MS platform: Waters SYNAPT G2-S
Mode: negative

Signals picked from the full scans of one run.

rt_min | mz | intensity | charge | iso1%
0.82 | 213.964 | 4.4e3 | - | -
0.82 | 168.989 | 2.8e3 | - | -
0.82 | 232.924 | 2.5e3 | - | -
0.82 | 347.002 | 2.3e3 | - | -
0.84 | 529.952 | 2.0e3 | - | -
0.85 | 238.932 | 2.5e3 | - | -
0.87 | 248.960 | 3.8e4 | 1 | 4
0.87 | 316.948 | 3.5e4 | - | -
0.87 | 384.935 | 2.7e4 | 1 | 6
0.87 | 452.922 | 2.5e4 | 1 | 8
0.87 | 112.986 | 2.4e4 | 1 | 3
0.87 | 520.909 | 2.3e4 | 1 | 9
0.87 | 588.897 | 2.2e4 | 1 | 11
0.87 | 180.973 | 1.1e4 | - | -
0.87 | 860.845 | 5.7e3 | 1 | 17
0.87 | 928.832 | 3.9e3 | - | -
0.87 | 604.870 | 2.4e3 | - | -
0.87 | 672.858 | 2.4e3 | - | -
0.87 | 306.918 | 2.4e3 | - | -
0.87 | 510.880 | 2.3e3 | - | -
0.87 | 442.894 | 2.3e3 | - | -
0.87 | 374.906 | 2.2e3 | - | -
0.87 | 578.869 | 2.0e3 | - | -
0.87 | 426.923 | 2.0e3 | - | -
0.87 | 536.883 | 1.9e3 | - | -
0.89 | 656.883 | 1.2e4 | 1 | 11
0.89 | 724.871 | 8.6e3 | 1 | 13
0.89 | 792.857 | 7.1e3 | 1 | 14
0.89 | 996.819 | 3.5e3 | 1 | 17
0.89 | 1064.806 | 1.9e3 | 1 | 26
0.89 | 808.832 | 1.8e3 | - | -
0.92 | 786.840 | 2.5e3 | 1 | 20
0.92 | 854.828 | 1.8e3 | 1 | 36
0.95 | 174.956 | 4.2e4 | 1 | 3
0.95 | 242.943 | 1.6e4 | - | -
0.95 | 378.918 | 1.5e4 | 1 | 6
0.95 | 304.914 | 1.4e4 | - | -
0.95 | 310.931 | 1.2e4 | 1 | 5
0.95 | 130.966 | 8.7e3 | - | -
0.95 | 446.905 | 7.0e3 | 1 | 9
